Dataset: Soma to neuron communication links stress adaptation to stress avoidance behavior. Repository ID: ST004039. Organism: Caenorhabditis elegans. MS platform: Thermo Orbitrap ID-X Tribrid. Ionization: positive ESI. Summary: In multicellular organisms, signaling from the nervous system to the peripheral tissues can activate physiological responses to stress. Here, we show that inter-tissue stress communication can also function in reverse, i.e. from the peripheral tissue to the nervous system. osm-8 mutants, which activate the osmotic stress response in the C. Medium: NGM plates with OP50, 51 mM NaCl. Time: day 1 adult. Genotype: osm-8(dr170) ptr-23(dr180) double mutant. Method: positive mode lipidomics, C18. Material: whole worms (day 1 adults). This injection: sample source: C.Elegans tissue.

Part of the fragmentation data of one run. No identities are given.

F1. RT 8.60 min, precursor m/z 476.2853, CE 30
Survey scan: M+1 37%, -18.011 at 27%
68.0206 805; 88.1118 1000; 97.0648 965; 176.2186 812

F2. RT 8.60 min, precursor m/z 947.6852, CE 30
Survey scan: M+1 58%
123.8323 75; 137.0850 95; 178.1138 79; 184.0729 1000; 185.2120 76; 300.0143 100; 378.8282 67

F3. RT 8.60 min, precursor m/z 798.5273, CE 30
115.7750 141; 154.9242 135; 184.0730 1000; 263.6179 125

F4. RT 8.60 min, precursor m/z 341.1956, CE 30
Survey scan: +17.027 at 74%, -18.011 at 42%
68.0596 1000; 80.3607 931; 88.3681 816; 129.9346 777

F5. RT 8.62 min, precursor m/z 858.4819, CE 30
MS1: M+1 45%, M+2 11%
119.0853 1000; 153.0039 61; 184.0728 642; 185.0783 74; 189.8412 56; 202.1086 78; 253.1958 64; 427.2531 653; 602.9637 69

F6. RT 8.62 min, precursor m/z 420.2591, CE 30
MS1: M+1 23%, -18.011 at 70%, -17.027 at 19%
55.7535 778; 64.8165 871; 69.8746 777; 74.1842 802; 75.7882 773; 84.8237 859; 157.8281 895; 224.3568 861; 245.4653 833; 246.4095 1000; 276.9651 853

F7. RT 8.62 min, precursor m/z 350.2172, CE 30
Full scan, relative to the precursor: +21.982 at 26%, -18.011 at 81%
153.0660 1000; 301.6661 905

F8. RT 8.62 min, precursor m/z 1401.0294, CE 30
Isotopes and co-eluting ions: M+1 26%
184.0728 1000; 367.8312 196

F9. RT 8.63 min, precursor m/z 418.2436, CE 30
57.9731 1000; 63.6859 881; 102.1277 806; 141.0910 876

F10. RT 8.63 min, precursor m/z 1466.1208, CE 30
153.2289 44; 184.0732 1000; 187.1806 50; 219.7085 43; 388.6902 45

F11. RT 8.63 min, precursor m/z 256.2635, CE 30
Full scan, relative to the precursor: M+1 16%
75.0952 148; 98.0584 135; 129.9210 155; 137.0943 153; 256.2630 1000

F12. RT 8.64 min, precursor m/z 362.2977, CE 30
97.0647 854; 99.0443 728; 102.0913 947; 131.0721 677; 202.1871 548; 265.7326 585; 283.2641 646; 340.3191 1000; 342.3943 649

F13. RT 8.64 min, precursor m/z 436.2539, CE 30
52.6619 304; 66.3375 258; 76.4790 220; 77.3867 267; 83.4968 219; 106.5479 230; 110.9463 264; 149.0237 1000; 162.6198 237; 206.5267 255; 219.5270 233

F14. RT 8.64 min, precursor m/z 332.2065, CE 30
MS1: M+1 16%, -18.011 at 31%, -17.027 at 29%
74.2714 732; 88.1122 1000; 106.5175 639; 111.6585 753; 205.7148 698; 269.1771 693

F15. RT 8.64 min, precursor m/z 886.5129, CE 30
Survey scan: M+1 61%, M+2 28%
119.0853 1000; 129.0548 48; 133.0647 86; 135.0811 88; 184.0734 143; 427.2506 732; 427.3236 43

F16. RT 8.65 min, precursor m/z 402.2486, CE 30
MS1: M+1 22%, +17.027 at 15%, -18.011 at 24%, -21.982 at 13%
55.9631 371; 88.1118 1000; 102.1275 381; 266.0048 331; 307.1938 374

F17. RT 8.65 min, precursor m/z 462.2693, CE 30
89.0330 723; 165.9338 701; 222.9555 779; 293.0357 779; 392.1385 798; 419.3239 1000

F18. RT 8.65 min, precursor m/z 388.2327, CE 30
51.6523 252; 68.7052 241; 88.1119 1000; 130.3575 269

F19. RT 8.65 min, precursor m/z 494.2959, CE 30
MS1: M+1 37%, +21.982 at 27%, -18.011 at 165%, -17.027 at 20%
109.9828 945; 123.0803 901; 133.1008 1000; 134.9771 802

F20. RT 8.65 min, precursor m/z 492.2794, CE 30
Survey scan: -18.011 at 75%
59.0607 628; 76.0973 555; 88.1121 798; 97.0650 689; 99.0437 761; 102.1276 1000; 180.9037 623

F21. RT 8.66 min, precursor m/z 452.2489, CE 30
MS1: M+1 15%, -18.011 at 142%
62.4967 890; 72.3780 807; 80.7144 867; 100.2469 1000; 105.1194 841; 215.3485 835; 325.4740 845

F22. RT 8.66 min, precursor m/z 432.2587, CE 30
52.2018 370; 53.9841 409; 56.6124 402; 60.1615 357; 88.1121 1000; 137.9510 402; 250.4327 476

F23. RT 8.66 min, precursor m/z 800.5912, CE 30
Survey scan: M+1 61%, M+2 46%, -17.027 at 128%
184.0732 1000; 742.5367 62

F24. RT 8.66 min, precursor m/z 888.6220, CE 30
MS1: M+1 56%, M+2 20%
119.0853 397; 120.0891 60; 184.0731 1000; 344.9740 40; 365.4481 42; 427.2510 47; 428.2544 112; 429.2518 159

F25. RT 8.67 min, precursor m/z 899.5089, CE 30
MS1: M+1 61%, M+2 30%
98.1363 224; 184.0734 1000; 638.5251 253

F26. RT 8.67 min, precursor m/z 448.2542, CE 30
88.1121 1000; 89.0754 251; 193.9637 257; 246.7445 242; 270.8288 258; 334.9896 240; 421.4779 261

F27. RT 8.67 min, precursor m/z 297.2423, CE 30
97.2379 903; 104.7121 729; 279.2304 1000

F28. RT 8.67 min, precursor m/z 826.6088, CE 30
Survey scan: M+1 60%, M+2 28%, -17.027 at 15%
146.9821 156; 174.0000 71; 184.0732 1000; 184.0932 77; 185.0768 148; 204.0421 51; 217.1384 51; 327.2895 122; 406.8759 53; 611.4941 110; 644.4628 85; 645.4863 125

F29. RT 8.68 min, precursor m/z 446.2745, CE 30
58.0377 324; 77.8572 348; 86.5325 323; 88.1122 1000; 116.4540 377; 187.9864 374; 351.5034 401

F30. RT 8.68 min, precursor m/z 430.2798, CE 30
51.8683 455; 57.3408 430; 88.1121 1000; 139.5733 427

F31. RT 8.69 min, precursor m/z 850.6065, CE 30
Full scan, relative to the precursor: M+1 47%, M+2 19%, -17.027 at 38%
146.9820 113; 184.0733 1000; 185.0767 103; 647.4919 42; 669.4827 265; 793.4818 101

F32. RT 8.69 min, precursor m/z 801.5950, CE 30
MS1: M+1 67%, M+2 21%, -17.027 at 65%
86.0964 194; 103.9151 52; 116.0796 55; 146.9817 650; 184.0731 659; 185.0778 68; 304.8470 55; 597.4899 145; 619.4684 1000; 743.4548 291

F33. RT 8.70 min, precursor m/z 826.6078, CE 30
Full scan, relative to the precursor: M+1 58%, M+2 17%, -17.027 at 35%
146.9823 45; 184.0730 1000; 643.4700 107

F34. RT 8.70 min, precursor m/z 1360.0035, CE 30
179.9124 188; 184.0737 1000; 386.0531 215

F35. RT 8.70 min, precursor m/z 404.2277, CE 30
72.0158 406; 88.1119 1000; 101.0349 396; 145.8312 433; 231.8447 369

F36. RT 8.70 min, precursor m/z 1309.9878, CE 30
151.9401 884; 159.8661 783; 184.0736 1000; 219.2971 693

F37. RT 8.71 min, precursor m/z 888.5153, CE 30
119.0853 378; 120.0886 86; 184.0732 1000; 239.0576 58; 427.2517 66; 428.2524 136; 429.2523 132; 808.9356 56

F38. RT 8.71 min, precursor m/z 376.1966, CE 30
61.9920 688; 73.9089 561; 88.1120 1000; 248.2151 689

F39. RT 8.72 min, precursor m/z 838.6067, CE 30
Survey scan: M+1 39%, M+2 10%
184.0732 1000; 780.5593 65

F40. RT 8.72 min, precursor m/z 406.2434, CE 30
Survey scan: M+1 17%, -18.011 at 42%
51.5532 953; 83.9264 905; 88.1122 1000; 150.3468 997; 323.9157 789

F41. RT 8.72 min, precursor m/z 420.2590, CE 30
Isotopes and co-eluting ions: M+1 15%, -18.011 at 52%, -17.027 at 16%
119.5896 914; 317.4817 1000

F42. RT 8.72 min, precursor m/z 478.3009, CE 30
88.1119 1000; 133.5038 232; 157.0879 274; 168.1542 263

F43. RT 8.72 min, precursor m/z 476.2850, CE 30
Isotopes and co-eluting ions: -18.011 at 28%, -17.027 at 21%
54.6915 718; 57.1447 815; 70.8124 892; 88.1116 916; 148.8057 812; 214.3541 811; 237.3760 1000; 306.3932 880

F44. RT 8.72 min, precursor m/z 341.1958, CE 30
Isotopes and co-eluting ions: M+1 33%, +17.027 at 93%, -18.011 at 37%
65.4612 974; 77.7395 1000; 89.5464 972; 100.2076 884; 151.2808 951

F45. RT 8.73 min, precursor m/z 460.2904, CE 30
71.2928 353; 88.1119 878; 88.2540 357; 130.2134 377; 159.0657 1000; 180.4022 365; 310.5560 367; 438.5396 350

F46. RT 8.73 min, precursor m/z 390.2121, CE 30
57.0696 110; 106.9305 107; 149.0230 1000; 208.7526 128; 285.0407 107

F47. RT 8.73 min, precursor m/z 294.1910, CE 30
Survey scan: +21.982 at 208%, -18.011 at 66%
53.5328 955; 70.2484 1000; 72.2013 986; 88.9432 928; 201.1593 946

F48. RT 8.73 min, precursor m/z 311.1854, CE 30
50.1394 818; 78.4004 783; 103.3905 735; 109.1011 851; 187.5872 892; 192.5162 1000; 269.5652 813; 287.8215 780; 302.4593 837

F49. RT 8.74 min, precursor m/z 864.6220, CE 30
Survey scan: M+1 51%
184.0522 41; 184.0732 1000

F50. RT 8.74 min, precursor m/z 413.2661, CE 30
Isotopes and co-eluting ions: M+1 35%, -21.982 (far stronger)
51.2157 349; 102.3032 456; 109.0206 367; 145.4427 347; 222.5817 370; 413.2679 1000

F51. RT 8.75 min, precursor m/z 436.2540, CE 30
110.1167 324; 149.0235 1000; 362.3665 365; 403.3717 348

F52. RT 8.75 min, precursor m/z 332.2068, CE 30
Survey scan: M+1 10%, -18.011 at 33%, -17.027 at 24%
50.7307 1000; 67.1384 895; 69.1621 961; 80.2552 835; 85.7474 919; 95.8526 821; 96.4727 893; 101.3053 895; 116.9244 974; 142.8953 772

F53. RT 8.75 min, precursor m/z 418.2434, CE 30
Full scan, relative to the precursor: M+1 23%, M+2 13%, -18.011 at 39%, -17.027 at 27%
65.7147 480; 76.3979 439; 88.1119 1000; 115.3695 535; 151.8885 500; 194.1795 555

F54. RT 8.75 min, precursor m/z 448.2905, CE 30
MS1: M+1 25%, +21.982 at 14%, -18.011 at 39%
88.1120 1000; 95.9360 293; 166.9001 328; 174.9581 262; 343.7920 260

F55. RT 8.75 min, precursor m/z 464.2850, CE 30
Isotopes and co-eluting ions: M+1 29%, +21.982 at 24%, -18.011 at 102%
69.3387 787; 74.1597 767; 87.7707 1000; 110.0141 831; 144.5582 892; 149.2444 721; 168.4958 753; 176.7669 772; 181.7498 863; 251.1690 813; 311.8759 732; 341.4534 786

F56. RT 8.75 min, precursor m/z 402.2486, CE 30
51.9869 382; 61.0812 310; 88.1121 1000; 109.8959 379

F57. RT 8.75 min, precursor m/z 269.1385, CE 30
109.1014 912; 110.9746 833; 117.0784 927; 242.1436 1000

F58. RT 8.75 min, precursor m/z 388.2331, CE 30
81.6521 327; 88.1119 1000; 94.7669 298; 100.4078 321; 340.7435 331

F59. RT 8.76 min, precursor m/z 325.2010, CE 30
76.0647 777; 204.1228 1000; 259.8953 861

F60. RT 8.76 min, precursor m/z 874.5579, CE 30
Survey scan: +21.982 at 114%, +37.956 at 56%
104.1070 552; 184.0733 1000; 307.0401 231; 464.3147 645; 874.5560 344

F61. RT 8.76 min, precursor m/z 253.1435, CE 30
50.0674 835; 63.8849 901; 71.0539 780; 115.0753 1000; 193.0486 732

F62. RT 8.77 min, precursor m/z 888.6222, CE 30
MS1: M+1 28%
119.0853 174; 184.0730 1000; 237.0699 127; 282.3380 113; 368.9792 119; 701.7231 114

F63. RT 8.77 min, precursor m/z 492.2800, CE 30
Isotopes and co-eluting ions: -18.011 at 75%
52.7699 1000; 68.6945 838; 72.1558 805; 102.0694 770; 121.6407 826; 124.5567 880
